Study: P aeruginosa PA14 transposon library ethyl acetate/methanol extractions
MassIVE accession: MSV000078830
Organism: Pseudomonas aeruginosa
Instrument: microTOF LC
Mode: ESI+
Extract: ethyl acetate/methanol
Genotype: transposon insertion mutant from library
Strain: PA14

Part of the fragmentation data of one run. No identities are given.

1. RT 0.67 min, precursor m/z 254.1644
98.0601 130
122.0976 49
125.0668 67
158.0943 47
167.1168 166
168.1056 43
184.0618 56
187.0312 43
195.1129 999
196.1148 115
197.1306 59

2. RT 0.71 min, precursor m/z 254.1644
110.0721 182
113.0205 117
121.9940 79
122.0965 128
125.0721 171
137.0766 60
152.0541 54
154.0728 76
167.1194 361
177.1068 100
195.1128 999
196.1182 136
197.1222 54
199.1009 98
209.1632 60
218.0688 65

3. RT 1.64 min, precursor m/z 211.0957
70.0630 243
84.9607 228
111.0706 264
126.0419 171
152.9592 264
154.0727 357
159.0813 257
167.0656 364
168.0678 999
183.0930 478
188.0521 171
196.0622 735
197.0678 200

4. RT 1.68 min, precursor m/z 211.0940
70.0631 85
83.0622 69
86.0984 75
110.0737 305
120.9753 72
129.0703 236
136.0023 79
156.0684 69
157.0779 75
168.0680 999
169.0718 280
170.0530 110
177.0558 85
178.1176 85
179.0631 75
182.0816 47
183.0895 528
184.1048 63
192.0767 107
194.1228 60
195.0831 101
196.0613 553
197.0641 135

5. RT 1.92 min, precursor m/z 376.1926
70.0605 94
72.0835 109
84.0878 91
116.0719 115
132.0785 94
136.0762 182
153.1041 298
155.0823 115
156.9424 125
181.0980 103
182.0844 94
193.1297 115
197.1261 94
211.1443 131
220.1448 225
221.1293 173
227.1412 179
229.1537 553
233.1269 225
239.1363 246
245.1410 100
266.1671 121
267.1373 197
276.1428 94
294.1835 134
308.1326 100
312.1928 999
313.1929 118

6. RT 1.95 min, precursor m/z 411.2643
70.0667 72
116.0726 189
171.1503 128
213.1241 999
214.1236 160
244.1341 46

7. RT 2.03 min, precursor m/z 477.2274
74.0611 124
111.0507 106
124.0443 109
150.0575 491
151.0620 505
157.0979 233
168.0699 254
209.0437 131
214.0535 543
229.1560 999
230.1542 201
231.1648 166
237.1201 325
243.1392 162
245.1710 109
249.0943 124
261.1627 120
263.0714 152
264.0652 180
281.1757 124
282.0207 117
312.1805 194
358.1781 117
369.2119 191
378.1233 879
379.1201 236
412.1452 109
449.1637 109

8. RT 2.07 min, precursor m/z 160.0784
77.0415 42
95.0490 40
103.0463 33
115.0558 30
116.0493 55
117.0557 108
118.0677 128
120.0450 25
130.0719 27
132.0484 30
142.0726 25
145.0552 30
160.0778 999

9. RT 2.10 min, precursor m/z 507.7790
110.0722 431
116.0767 168
155.0933 191
173.0838 153
181.0919 115
183.1474 227
191.0823 384
207.1070 328
217.1207 999
226.1184 117
235.1182 278
237.1176 240
246.1203 375
266.1277 397
267.1218 292
302.1736 110
314.1731 512
328.1810 245
342.6856 166
345.1609 195
346.1517 283
363.1801 355
446.2211 209
473.2265 294
474.2158 496
475.2136 141
476.2408 115
491.2371 265

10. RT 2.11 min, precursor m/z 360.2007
70.0661 152
84.0469 68
86.0985 179
102.0522 87
110.0722 68
152.1092 92
170.0449 84
171.0605 90
176.0736 73
181.1022 73
182.0610 71
183.0083 87
183.1463 122
185.1096 84
197.1273 106
201.1006 111
209.0528 179
227.0898 73
229.1536 999
230.1533 73
243.1390 79
244.0443 84
256.0760 103
263.1484 68
284.1116 103
298.1292 90
326.2322 68
340.1115 81

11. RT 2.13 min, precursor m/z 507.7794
110.0744 96
155.0944 159
191.0804 169
199.1102 100
207.1052 107
208.1054 109
213.1246 68
217.1205 999
218.1220 123
226.1187 67
235.1145 118
237.1177 130
246.1213 191
248.1048 82
249.0984 111
266.1273 247
302.1614 69
314.1716 443
339.2018 78
345.1672 260
346.1507 220
363.1797 372
364.1779 66
445.2374 65
446.2148 85
473.2218 109
474.2106 281
491.2326 136

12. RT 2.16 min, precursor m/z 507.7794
70.0667 121
101.0698 98
110.0731 188
155.0940 76
191.0839 259
208.1098 120
209.0940 81
213.1264 137
217.1192 999
218.1137 67
235.1160 103
237.1179 177
246.1198 119
249.0991 73
266.1258 378
300.1507 109
314.1727 451
315.1788 69
327.1526 89
328.1791 67
345.1670 255
346.1545 151
362.1915 88
363.1761 394
446.2194 146
473.2251 133
474.2112 210
491.2357 93

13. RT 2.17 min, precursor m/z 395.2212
70.0671 240
101.0759 108
110.0708 982
125.0543 122
126.0542 125
148.0567 132
155.0925 999
162.1025 108
168.0973 115
199.1038 261
217.1201 637
218.1067 122
221.1045 190
229.1640 196
235.1258 119
246.1198 122
249.0993 271
252.1515 119
266.1291 863
276.1919 135
296.1515 207
302.1599 129
314.1766 180
322.1775 156
328.1462 193
343.8127 119
345.1635 122
363.1774 203

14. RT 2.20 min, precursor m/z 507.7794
101.0748 77
110.0723 248
155.0940 119
181.1008 169
191.0797 221
195.1170 99
208.1078 127
209.0955 71
213.1229 129
217.1190 999
218.1254 116
235.1198 91
237.1192 88
266.1276 395
314.1731 572
315.1747 115
327.1571 66
339.2073 66
345.1676 243
346.1522 110
363.1806 296
364.1757 74
446.2184 110
473.2365 105
474.2032 247
475.2137 103
476.2598 91
491.2332 101

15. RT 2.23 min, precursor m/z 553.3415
147.0775 113
169.1347 42
183.1494 130
211.1449 231
227.1037 64
244.1309 999
245.1325 121

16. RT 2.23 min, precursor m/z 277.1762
70.0661 482
84.0454 272
86.0968 176
98.0611 174
110.0254 70
126.0564 82
130.0505 158
137.0693 94
142.1147 180
147.0798 192
151.1286 186
165.1378 186
169.1358 457
170.1447 76
179.1145 74
181.1282 116
183.1506 999
184.1490 232
185.1617 76
194.1342 164
195.1473 88
197.1224 136
208.1415 82
211.1458 659
227.1001 328
244.1209 134
264.2046 94
265.2057 86

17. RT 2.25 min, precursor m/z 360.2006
70.0683 184
84.0703 54
86.0926 48
98.0614 65
104.0533 262
129.0995 48
152.0228 52
177.1070 52
183.1467 138
192.0594 73
199.1911 56
200.0556 54
201.0993 141
202.1074 54
211.1131 48
213.1193 48
215.1516 54
227.1412 54
229.1543 999
230.1608 102
247.1171 128
254.0729 63
260.1541 56
263.1337 56
264.1448 48
268.0888 63
343.1866 47
351.1198 54

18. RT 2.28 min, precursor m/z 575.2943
70.0674 93
106.0506 95
120.0825 405
121.0877 79
178.1434 64
195.1216 72
197.1286 60
198.1202 75
201.1311 63
216.0964 124
217.1298 759
218.1329 135
226.1191 306
227.1102 66
229.1504 92
234.1059 168
245.1292 580
246.1328 115
294.1149 72
314.1417 117
323.1697 121
324.1634 65
331.1609 689
342.1777 72
346.1570 65
428.2113 999
429.2170 210
575.2930 111

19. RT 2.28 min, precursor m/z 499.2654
110.0741 178
115.0900 130
155.0908 149
158.0944 117
197.1185 124
199.1080 168
201.1029 143
207.1037 200
213.0904 130
217.1201 999
218.1220 289
227.1049 140
231.1745 117
245.0711 136
259.0347 114
266.1186 162
286.1333 155
302.1582 231
314.1691 545
326.1685 133
346.1521 574
349.1757 130
363.1704 254
364.1761 222
384.6585 117
446.2162 146
474.2104 923
475.2059 181

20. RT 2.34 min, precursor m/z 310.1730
70.0656 301
84.0819 382
85.0725 87
86.0985 72
104.0544 171
109.0781 110
120.0798 237
121.0877 96
125.1043 101
130.0814 153
146.0625 81
147.1134 492
148.1110 162
173.1091 93
185.0923 96
187.0835 84
189.1291 96
213.1275 84
217.1356 570
226.1601 171
227.0856 96
227.1547 153
228.1124 87
244.1633 999
245.1717 153
248.0938 104
263.1234 107
301.1716 119

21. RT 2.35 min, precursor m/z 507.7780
110.0726 272
155.0946 181
160.0800 157
198.1260 133
207.1128 157
217.1192 999
218.1204 136
220.1164 190
223.1199 166
226.1144 266
237.1093 136
246.1220 145
249.0988 178
254.1274 166
266.1178 247
296.1582 169
300.1397 142
302.1599 160
314.1717 607
315.1840 190
328.1700 208
328.6891 151
329.1631 166
345.1690 184
363.1749 302
371.1896 157
474.2116 404
491.2347 175

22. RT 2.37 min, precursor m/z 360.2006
70.0669 145
104.0531 97
181.0998 49
183.1475 100
201.1066 47
229.1563 999
230.1573 140

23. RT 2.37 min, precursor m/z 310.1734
70.0661 125
84.0828 125
86.0928 56
98.0616 69
104.0583 69
116.0700 58
120.0839 266
123.0456 45
125.0657 93
129.1030 159
130.0964 86
147.1132 279
148.1147 42
151.0893 45
155.0877 45
217.1341 203
218.1354 107
226.1525 156
227.1205 58
244.1657 999
245.1406 59
300.1694 41

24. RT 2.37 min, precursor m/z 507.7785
110.0724 158
120.0752 139
159.0900 158
181.0960 361
199.1174 203
208.1108 331
213.1213 123
214.0968 128
217.1199 999
227.1191 120
235.1177 208
237.1188 206
246.1112 163
248.1168 152
255.1209 320
266.1247 331
302.1515 150
314.1693 588
328.1618 286
328.6898 286
329.1780 256
337.1987 139
346.1552 171
363.1751 363
446.2044 147
473.2231 123
474.2094 235
475.2054 152

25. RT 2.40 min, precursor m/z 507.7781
70.0673 163
110.0706 266
155.0954 241
183.1464 188
195.1122 148
208.1043 163
209.0901 197
213.1268 170
215.1382 159
217.1157 999
218.1257 132
226.1171 181
237.1173 141
245.0997 130
249.0989 219
255.1246 141
266.1230 411
286.1245 183
300.1357 261
302.1505 177
314.1655 554
328.1806 275
345.1699 132
346.1505 206
363.1833 471
446.2068 192
473.2311 150
474.2115 183

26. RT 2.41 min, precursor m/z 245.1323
84.0761 127
86.0975 130
98.0565 160
103.0528 224
120.0831 301
121.0807 84
126.0471 107
137.0694 77
153.0673 140
154.0762 999
155.0779 167
156.0812 77
157.0782 77
159.0694 87
172.1131 117
173.1091 70
179.0890 130
183.0688 97
186.0997 80
191.0449 70
196.0997 100
199.1174 50
200.1098 70

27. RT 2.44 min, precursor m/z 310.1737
70.0673 237
84.0805 274
104.0543 146
120.0805 394
121.0850 46
129.1044 99
130.0945 87
147.1147 421
181.0963 74
201.1026 41
209.1309 66
217.1337 399
218.1353 89
226.1569 138
244.1659 999
245.1550 69
254.1336 43
300.1678 148
301.1741 133

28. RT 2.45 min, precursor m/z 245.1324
84.0351 109
98.0613 72
103.0591 161
112.0334 104
120.0799 285
132.0491 72
154.0757 999
155.0759 78
156.0810 66
162.0618 63
170.0947 72
172.1089 107
175.0937 107
185.1008 69
198.0680 55
199.1190 81
200.1096 55
217.1380 89
218.1254 69
219.1432 66
233.1165 95

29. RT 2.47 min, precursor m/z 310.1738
70.0666 269
71.0698 55
84.0816 252
98.0614 92
104.0543 127
110.0675 41
120.0815 325
129.1012 108
130.0883 168
147.1129 458
148.0771 58
203.1146 45
209.1267 97
211.0946 51
217.1345 420
218.1378 72
226.1557 195
227.1389 127
244.1667 999
245.1529 74
300.1732 197

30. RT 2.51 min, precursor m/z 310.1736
70.0676 193
84.0807 179
104.0545 146
112.0740 53
120.0822 280
129.1035 109
130.0874 148
147.1140 430
153.1020 41
181.0992 85
182.0954 47
209.1273 54
217.1355 389
218.1365 69
226.1552 122
227.1374 73
244.1662 999
245.1646 128
300.1719 98

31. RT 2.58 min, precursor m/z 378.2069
70.0659 357
73.0444 75
86.0985 509
87.0601 93
115.0899 118
130.0499 104
148.1212 73
150.0594 123
157.0614 334
166.0924 81
167.0844 467
175.0735 260
183.0752 73
183.1458 85
184.1107 430
201.1321 98
203.0658 206
211.1500 93
212.1073 301
213.1067 150
229.1554 999
230.1745 79
239.1387 145
254.1134 75
264.1378 96
270.1481 98
300.1227 118
309.1428 368

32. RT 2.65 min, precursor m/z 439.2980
70.0662 119
86.0974 173
98.0604 54
116.0717 162
183.1503 901
184.1539 110
211.1453 999
212.1470 137
229.1547 373
324.2266 57
326.2070 306
327.2101 49

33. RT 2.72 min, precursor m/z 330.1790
70.0686 352
72.0835 142
102.0587 162
112.1213 72
114.0598 92
120.0820 460
137.0706 137
139.0841 72
141.0998 350
151.0891 162
169.0999 999
182.0439 72
183.1136 100
193.1032 72
199.1141 185
215.1223 75
217.1362 500
228.1060 122
229.1245 77
244.1640 80
245.1299 267
253.1228 107
260.1028 102
270.1565 210
274.9261 72
298.1542 445
299.1549 185
316.1646 105

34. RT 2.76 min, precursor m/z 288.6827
90.0459 59
110.0727 999
111.0707 64
113.0815 54
114.0596 57
116.0697 128
130.0789 59
132.0784 62
149.1132 74
154.0649 47
155.0951 52
161.0491 93
173.1005 64
178.1314 332
179.1314 47
202.0671 93
206.1357 64
222.0685 81
223.1553 563
224.1578 66
228.1026 59
239.1400 93
243.1487 62
252.1459 54
270.1791 66

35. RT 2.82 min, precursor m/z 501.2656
70.0680 147
86.0985 102
100.0213 86
127.0861 139
133.0601 100
136.0737 236
155.0813 659
183.1514 261
184.0745 145
184.1465 118
204.1361 128
213.0863 285
214.0885 88
217.1332 257
229.0964 526
230.1135 999
233.1281 438
243.0962 94
245.1268 185
252.1432 126
261.1292 108
268.1660 130
301.1852 116
302.1598 112
337.2192 634
390.1659 90
415.1854 92
484.2859 98

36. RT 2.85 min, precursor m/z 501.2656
70.0660 131
71.0696 80
120.0833 95
133.0595 79
136.0756 121
155.0811 426
172.1039 97
183.1489 409
204.1377 159
213.0885 397
217.1321 249
230.1127 999
231.1161 115
233.1246 146
240.1705 102
245.1262 96
252.1340 229
261.1277 208
269.1592 100
301.1880 92
318.1477 108
329.1829 89
337.2256 368
338.2233 95
365.2153 260
387.2013 79
390.1749 121
408.1905 86

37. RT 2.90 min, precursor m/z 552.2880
70.0684 133
127.0794 98
166.0867 107
167.0821 116
172.1039 116
183.1460 232
195.0773 127
201.1395 90
202.0708 84
211.1422 805
229.1560 993
230.1586 292
232.1247 93
234.1100 145
251.1500 116
269.1644 98
279.2225 87
280.1179 101
284.0988 107
296.1412 151
324.2200 185
326.2058 209
341.1345 116
342.1431 278
343.1317 87
403.1773 107
439.1965 999
440.2071 240

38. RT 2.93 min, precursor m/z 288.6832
70.0669 236
71.0686 134
84.0468 94
86.1162 114
110.0719 999
116.0732 98
119.0691 98
120.0937 102
145.0473 122
152.0777 126
159.0888 87
172.0790 106
178.1322 850
179.1315 126
190.0856 87
196.2155 165
200.1457 98
206.1309 205
212.1540 98
218.1348 98
223.1565 322
224.1736 110
229.1670 228
234.1298 110
245.1707 118
251.1523 397
252.1601 126
286.1842 118

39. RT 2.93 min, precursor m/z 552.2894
91.0588 86
98.0613 74
136.0785 71
155.1428 81
183.1493 464
184.1428 71
211.1433 427
212.1460 150
217.1287 113
224.1632 83
227.1026 74
229.1556 999
230.1482 98
251.1753 83
255.1508 86
297.1504 88
311.0926 79
318.0865 74
325.6682 88
342.1388 155
359.6871 96
405.1839 71
422.1824 76
423.1678 91
439.1984 525
440.1892 110
475.2521 71
550.2608 71

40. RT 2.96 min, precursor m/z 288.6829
70.0738 67
77.0358 65
84.0819 122
86.0985 67
95.0552 101
110.0722 999
111.0708 86
116.0728 187
136.0860 62
138.0636 114
144.0665 75
149.1271 83
164.0805 67
178.1327 371
179.1259 93
190.1209 70
213.0810 70
220.1447 96
223.1544 532
225.1570 91
229.1702 86
233.1362 75
234.1201 130
242.1461 67
247.0808 80
251.1524 176
270.1801 65
287.1819 127

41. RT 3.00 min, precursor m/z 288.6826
70.0685 113
71.0751 110
95.0631 141
102.0908 95
107.0637 98
110.0722 999
115.0420 61
116.0722 167
142.0386 78
156.1049 64
173.0922 69
178.1385 318
179.1485 66
181.1161 118
183.1117 69
184.0703 92
189.0413 55
194.0608 58
195.1189 61
207.1307 75
219.1716 92
223.1608 228
225.0516 95
252.1764 66
263.1439 69

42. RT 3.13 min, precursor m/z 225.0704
128.0512 62
129.0992 42
152.0491 91
153.0428 83
178.0344 93
179.0600 999
180.0638 367
197.0714 72
207.0572 226

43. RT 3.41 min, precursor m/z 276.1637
89.0386 86
101.9490 86
131.9976 97
135.0615 93
145.0547 108
146.0584 302
147.0667 349
158.0618 97
159.0706 295
160.0716 147
161.0407 86
170.1027 93
174.0529 119
175.0618 395
176.0732 83
184.0746 119
185.0887 90
186.0570 385
196.0812 83
198.0946 248
202.0887 144
224.9938 111
231.1544 115
244.0736 126
258.1510 999
259.1523 155
274.1871 367
276.1678 190

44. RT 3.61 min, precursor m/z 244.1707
110.9700 56
116.0492 33
119.0483 52
130.0549 49
131.0695 41
133.9382 44
146.0624 50
147.0450 41
154.0650 50
158.0617 188
159.0696 660
160.0708 250
162.0456 47
168.0890 36
172.0772 223
173.0754 42
175.0685 46
183.0656 41
184.0742 200
185.0835 135
186.0838 42
187.0963 36
188.0786 103
199.1010 36
202.0982 35
209.0602 56
242.1574 165
244.1704 999

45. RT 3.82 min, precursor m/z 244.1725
130.0652 30
146.0615 59
147.0621 21
158.0500 19
159.0678 460
160.0774 57
172.0745 175
173.0824 56
175.0610 54
184.0740 168
185.0831 52
186.0498 39
188.0698 24
189.0764 23
242.1566 107
244.1703 999

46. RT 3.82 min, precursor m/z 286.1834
145.0474 73
146.0625 97
154.0692 81
158.0622 163
159.0678 999
160.0800 79
162.0563 125
168.0477 70
170.0200 73
171.0688 68
172.0731 405
174.0544 77
176.0675 134
184.0767 310
185.0735 77
186.0565 165
188.0698 97
196.0727 75
198.0918 394
199.0916 84
200.0810 92
210.0955 95
212.1051 103
230.1095 70
270.1845 693
271.1881 112
284.2029 84
286.1832 667

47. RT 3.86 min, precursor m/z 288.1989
140.0477 54
146.0585 130
147.0603 56
152.1720 76
159.0677 727
160.0729 124
162.0522 202
172.0784 243
175.0651 182
184.0769 788
185.0835 150
186.0644 128
188.0785 58
189.0764 92
196.0994 61
198.0916 229
199.1140 65
200.1135 56
201.0845 63
213.1146 94
214.1216 74
228.1383 101
240.1366 92
268.1653 69
270.1860 999
271.1872 188
286.1781 676
288.1963 444

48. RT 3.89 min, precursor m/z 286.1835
106.0374 61
109.0647 79
132.0858 90
145.0500 72
146.0601 68
155.0793 61
156.0842 160
158.0573 212
159.0695 500
160.0748 129
172.0760 268
173.0816 178
174.0561 63
175.0620 309
183.0720 225
184.0764 264
185.0832 122
186.0819 117
188.0737 110
196.0727 117
198.0917 469
202.0892 117
212.0744 72
214.0869 68
240.1383 129
242.1560 65
270.1888 235
286.1808 999

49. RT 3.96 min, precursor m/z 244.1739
130.0691 19
159.0694 372
160.0737 50
172.0766 111
173.0832 26
184.0763 24
185.0842 29
242.1544 33
244.1721 999

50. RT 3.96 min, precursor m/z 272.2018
132.0860 24
146.0627 48
155.0638 29
158.0620 78
159.0677 420
160.0741 49
162.0541 52
166.0660 24
168.0783 33
172.0762 261
173.0842 40
174.0794 22
175.0617 26
176.0739 27
183.0737 26
184.0766 350
185.0839 227
186.0921 197
198.0928 62
199.0924 38
202.0352 28
212.1096 26
213.0813 22
214.1247 57
254.1545 33
256.1291 27
270.1860 485
272.2005 999

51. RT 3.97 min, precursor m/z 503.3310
105.0684 51
143.0968 52
159.0743 47
242.1614 156
243.1513 41
244.1727 999
245.1692 143
258.1535 67
260.1641 932
261.1700 152
297.0522 60
307.1445 61
363.9800 60
381.1666 48
